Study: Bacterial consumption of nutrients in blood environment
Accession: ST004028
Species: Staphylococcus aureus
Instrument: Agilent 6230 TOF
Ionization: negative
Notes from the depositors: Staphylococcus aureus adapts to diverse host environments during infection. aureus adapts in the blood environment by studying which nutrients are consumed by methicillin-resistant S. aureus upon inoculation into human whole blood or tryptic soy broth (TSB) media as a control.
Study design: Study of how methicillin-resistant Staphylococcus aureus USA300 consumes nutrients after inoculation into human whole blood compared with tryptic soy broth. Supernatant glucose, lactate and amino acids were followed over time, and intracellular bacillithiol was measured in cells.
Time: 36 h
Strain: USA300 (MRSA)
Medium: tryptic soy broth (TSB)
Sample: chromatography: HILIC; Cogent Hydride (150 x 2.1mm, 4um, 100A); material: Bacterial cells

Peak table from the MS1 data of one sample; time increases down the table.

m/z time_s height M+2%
384.155 215 9.9e3 -
204.971 215 7.5e3 -
548.245 215 7.4e3 -
160.023 215 7.1e3 -
240.989 215 6.9e3 -
579.224 215 5.8e3 -
421.152 216 1.4e4 -
305.073 216 1.2e4 -
299.092 216 1.2e4 -
543.243 216 1.0e4 -
333.118 216 6.8e3 -
339.197 216 6.1e3 -
297.080 216 5.9e3 -
348.166 217 3.8e4 -
335.078 217 3.0e4 -
537.265 217 2.8e4 -
455.236 217 2.3e4 -
367.088 217 2.3e4 -
273.142 217 1.9e4 -
414.167 217 1.7e4 -
366.136 217 1.7e4 -
824.556 217 1.6e4 -
465.194 217 1.3e4 -
292.107 217 9.8e3 -
473.229 217 9.7e3 -
504.203 217 8.4e3 -
156.924 217 8.2e3 -
472.275 217 7.8e3 -
312.179 217 7.7e3 -
711.257 217 7.2e3 -
332.844 217 7.0e3 -
283.074 217 5.8e3 -
265.056 218 4.9e4 -
342.165 218 4.4e4 -
815.339 218 3.4e4 25
521.221 218 2.6e4 -
442.159 218 2.5e4 -
464.158 218 1.7e4 -
370.138 218 1.6e4 -
434.150 218 1.5e4 -
472.174 218 1.3e4 -
291.082 218 1.2e4 -
433.171 218 9.9e3 -
536.265 218 8.9e3 -
484.213 218 8.0e3 -
443.243 218 7.9e3 -
626.546 218 7.5e3 -
412.134 218 6.5e3 -
268.069 218 5.8e3 -
419.136 219 2.7e4 -
337.077 219 1.3e4 -
271.126 219 1.0e4 -
500.204 219 6.8e3 -
823.553 220 3.1e4 -
137.891 220 2.0e4 -
451.241 220 1.2e4 -
174.039 220 1.0e4 -
423.161 220 7.8e3 -
396.143 220 7.6e3 -
682.306 220 7.3e3 -
401.139 220 7.2e3 -
438.164 220 7.1e3 -
707.369 220 6.6e3 -
329.133 221 2.8e4 -
600.264 221 9.7e3 -
532.245 221 6.9e3 -
487.205 222 3.7e4 -
598.515 222 1.9e4 -
608.289 222 6.5e3 -
343.126 223 4.8e4 -
226.038 223 3.9e4 -
311.083 223 3.1e4 -
424.182 223 3.0e4 -
344.155 223 1.6e4 -
362.113 223 1.4e4 -
299.086 223 1.4e4 -
361.153 223 1.3e4 -
315.048 223 9.1e3 -
460.184 223 8.7e3 -
138.890 223 8.1e3 -
302.081 223 7.2e3 -
223.049 223 5.8e3 -
119.035 224 4.1e4 -
753.385 224 7.4e3 -
648.331 224 7.2e3 -
339.192 224 7.0e3 -
883.129 224 6.3e3 -
861.144 224 5.9e3 -
406.121 225 2.9e4 -
234.032 225 2.5e4 -
437.223 225 1.5e4 -
239.057 225 1.5e4 -
310.087 225 1.4e4 -
389.205 225 7.9e3 -
508.232 225 6.9e3 -
415.217 226 4.8e4 -
643.211 226 2.7e4 -
336.128 226 2.4e4 -
165.026 226 1.7e4 -
496.303 226 1.4e4 -
763.169 226 1.2e4 -
439.110 226 1.2e4 -
741.188 226 1.1e4 -
359.101 226 8.8e3 -
474.195 226 8.4e3 -
375.184 226 8.4e3 -
271.049 226 8.1e3 -
181.025 226 8.0e3 -
542.278 226 7.3e3 -
504.220 226 7.2e3 -
518.226 226 6.2e3 -
273.128 227 1.6e4 -
303.149 227 1.5e4 -
626.282 227 1.1e4 -
360.116 227 1.0e4 -
352.119 227 1.0e4 -
335.147 227 8.6e3 -
548.265 227 8.5e3 -
503.226 227 8.1e3 -
759.127 227 6.8e3 -
544.251 227 6.7e3 -
222.914 227 6.0e3 -
621.228 228 4.5e4 -
817.445 228 4.5e4 17
533.217 228 3.6e4 -
534.246 228 1.0e4 -
623.195 228 9.6e3 -
821.124 228 7.9e3 -
581.211 229 4.9e4 -
420.132 229 4.5e4 -
289.134 229 3.8e4 -
495.299 229 3.6e4 -
599.526 229 3.1e4 -
382.107 229 2.7e4 -
321.083 229 2.7e4 -
583.214 229 2.1e4 -
422.129 229 2.1e4 -
357.111 229 1.8e4 -
269.040 229 1.8e4 -
89.024 229 1.7e4 -
591.244 229 1.7e4 -
374.175 229 1.4e4 -
582.222 229 1.4e4 -
701.168 229 1.3e4 -
390.136 229 1.3e4 -
452.140 229 1.3e4 -
375.104 229 1.3e4 -
436.131 229 1.3e4 -
326.111 229 1.2e4 -
323.103 229 1.2e4 -
407.156 229 1.2e4 -
392.153 229 1.1e4 -
599.254 229 1.1e4 -
853.422 229 1.1e4 -
522.229 229 1.0e4 -
644.248 229 1.0e4 -
338.119 229 1.0e4 -
281.078 229 1.0e4 -
418.165 229 1.0e4 -
456.217 229 9.9e3 -
630.275 229 9.9e3 -
639.173 229 9.1e3 -
532.253 229 8.3e3 -
240.084 229 8.2e3 -
504.233 229 8.0e3 -
584.244 229 7.9e3 -
659.229 229 7.7e3 -
608.279 229 7.7e3 -
447.188 229 7.5e3 -
557.255 229 7.3e3 -
522.316 229 7.2e3 -
306.100 229 6.9e3 -
641.171 229 6.4e3 -
601.252 229 6.3e3 -
520.242 229 6.2e3 -
356.139 229 6.1e3 -
218.045 229 6.1e3 -
223.046 229 6.0e3 -
298.070 230 2.1e4 -
421.168 230 2.0e4 -
321.088 230 2.0e4 -
426.179 230 1.7e4 -
324.099 230 1.7e4 -
327.110 230 1.5e4 -
534.253 230 1.0e4 -
423.176 230 1.0e4 -
403.159 230 8.7e3 -
737.444 230 7.3e3 -
154.035 230 6.4e3 -
723.366 231 3.1e4 -
507.247 231 1.9e4 -
352.123 231 1.1e4 -
368.140 231 7.2e3 -
293.092 232 3.7e4 -
450.142 232 2.7e4 -
334.149 232 2.5e4 -
336.139 232 2.3e4 -
573.495 232 2.2e4 -
419.199 232 2.1e4 -
535.220 232 1.6e4 -
260.128 232 1.3e4 -
300.057 232 1.3e4 -
383.131 232 1.2e4 -
577.332 232 1.2e4 -
235.044 232 1.1e4 -
418.172 232 9.7e3 -
578.313 232 9.5e3 -
611.235 232 9.2e3 -
269.126 232 9.1e3 -
542.283 232 8.5e3 -
649.304 232 7.8e3 -
649.200 232 7.4e3 -
767.372 232 7.3e3 -
519.214 232 7.1e3 -
625.304 232 7.0e3 -
569.250 232 6.5e3 -
325.114 233 3.3e4 -
652.298 233 2.6e4 -
572.499 233 2.4e4 -
236.090 233 1.7e4 -
466.157 233 1.4e4 -
350.135 233 1.2e4 -
383.137 233 1.1e4 -
592.265 233 9.7e3 -
985.445 233 9.2e3 -
267.080 233 8.9e3 -
294.087 233 8.3e3 -
440.153 233 6.9e3 -
268.901 233 6.5e3 -
464.155 234 3.2e4 -
295.096 234 2.5e4 -
529.250 234 2.4e4 -
531.244 234 1.9e4 -
362.108 234 1.9e4 -
470.194 234 1.9e4 -
410.171 234 1.2e4 -
458.185 234 9.8e3 -
670.304 234 9.2e3 -
297.094 234 9.1e3 -
622.310 234 8.9e3 -
644.257 234 8.4e3 -
498.266 234 7.8e3 -
724.375 235 1.4e4 -
374.168 235 1.4e4 -
422.189 235 1.3e4 -
372.179 235 1.2e4 -
403.169 235 1.2e4 -
514.246 235 1.1e4 -
601.527 235 1.0e4 -
574.497 235 9.9e3 -
292.104 235 9.8e3 -
396.160 235 9.6e3 -
316.125 235 8.9e3 -
313.100 235 8.9e3 -
530.246 235 8.4e3 -
446.193 235 8.3e3 -
627.555 235 7.5e3 -
544.259 235 7.1e3 -
492.221 235 6.6e3 -
606.292 235 6.1e3 -
376.178 236 1.5e4 -
483.194 236 1.2e4 -
344.044 236 1.1e4 -
332.089 236 9.9e3 -
320.119 236 9.6e3 -
515.229 236 9.5e3 -
478.219 236 8.2e3 -
560.276 236 8.0e3 -
204.033 236 7.5e3 -
563.303 236 6.4e3 -
538.348 237 3.4e4 -
471.270 237 3.2e4 -
307.101 237 2.9e4 -
416.141 237 1.9e4 -
497.297 237 1.7e4 -
541.246 237 1.6e4 -
247.089 237 1.6e4 -
443.231 237 1.5e4 -
452.147 237 1.4e4 -
328.167 237 1.3e4 -
502.248 237 1.3e4 -
512.273 237 1.1e4 -
510.243 237 1.1e4 -
543.236 237 1.0e4 -
232.942 237 9.1e3 -
248.051 237 8.8e3 -
503.241 237 8.4e3 -
711.262 237 7.7e3 -
520.252 237 7.0e3 -
482.159 238 4.3e4 -
481.157 238 2.8e4 -
261.085 238 2.4e4 -
481.254 238 1.8e4 -
288.064 238 1.2e4 -
456.206 238 1.2e4 -
575.318 238 8.8e3 -
579.224 238 7.9e3 -
290.114 238 7.4e3 -
488.236 239 4.9e4 -
375.110 239 1.2e4 -
512.268 239 1.1e4 -
288.116 239 9.6e3 -
510.236 239 9.6e3 -
262.062 239 9.2e3 -
651.211 239 8.9e3 -
567.276 239 7.1e3 -
315.144 240 2.2e4 -
511.255 240 2.0e4 -
408.172 240 1.7e4 -
376.183 240 1.7e4 -
361.154 240 1.0e4 -
478.228 240 9.6e3 -
316.117 240 9.1e3 -
589.280 240 8.8e3 -
711.254 240 8.6e3 -
579.210 240 8.3e3 -
566.162 240 8.2e3 -
517.215 240 7.9e3 -
371.134 240 7.9e3 -
602.285 240 7.8e3 -
293.168 240 7.7e3 -
376.028 240 7.1e3 -
240.987 240 5.9e3 -
269.052 241 1.6e4 -
321.102 241 1.1e4 -
359.103 241 7.6e3 -
434.164 241 6.3e3 -
464.213 242 3.5e4 -
165.023 242 1.9e4 -
403.173 242 1.3e4 -
604.269 242 1.1e4 -
499.190 243 4.6e4 -
464.206 243 3.9e4 -
287.121 243 3.1e4 -
337.147 243 2.7e4 -
509.245 243 2.5e4 -
331.153 243 2.2e4 -
652.317 243 1.3e4 -
500.200 243 1.3e4 -
424.173 243 1.3e4 -
368.161 243 1.0e4 -
306.100 243 1.0e4 -
751.417 243 8.4e3 -
332.148 243 8.3e3 -
545.229 243 6.3e3 -
305.080 244 3.4e4 -
297.145 244 6.3e3 -
274.025 245 8.2e3 -
400.238 245 6.6e3 -
305.082 246 3.8e4 -
218.036 246 3.4e4 -
241.091 246 2.8e4 -
303.151 246 1.9e4 -
468.212 246 1.7e4 -
334.145 246 1.4e4 -
219.036 246 1.2e4 -
536.270 246 1.1e4 -
347.133 246 8.4e3 -
795.224 246 7.6e3 -
539.243 247 4.9e4 -
175.008 247 3.8e4 -
452.149 247 1.5e4 -
244.038 247 1.4e4 -
171.064 247 7.1e3 -
154.035 247 5.9e3 -
355.091 248 5.1e4 -
407.168 248 1.8e4 -
773.244 248 1.4e4 -
376.030 248 9.5e3 -
585.251 248 7.1e3 -
449.244 249 4.8e4 -
388.201 249 3.1e4 -
263.998 249 2.5e4 -
164.070 249 2.0e4 -
384.151 249 2.0e4 -
490.267 249 1.9e4 -
408.160 249 1.9e4 -
197.997 249 1.5e4 -
320.056 249 1.2e4 -
414.191 249 1.2e4 -
207.058 249 1.1e4 -
383.127 249 9.3e3 -
782.896 249 8.3e3 -
271.074 249 7.7e3 -
162.022 249 7.3e3 -
632.348 249 7.0e3 -
605.259 249 6.5e3 -
570.271 249 6.4e3 -
486.252 250 1.9e4 -
158.990 250 1.6e4 -
347.139 250 8.7e3 -
498.276 250 8.3e3 -
238.930 250 8.0e3 -
417.121 251 2.4e4 -
450.237 251 1.3e4 -
387.125 251 1.2e4 -
602.292 251 8.7e3 -
308.097 251 7.6e3 -
492.231 251 7.1e3 -
561.280 251 7.0e3 -
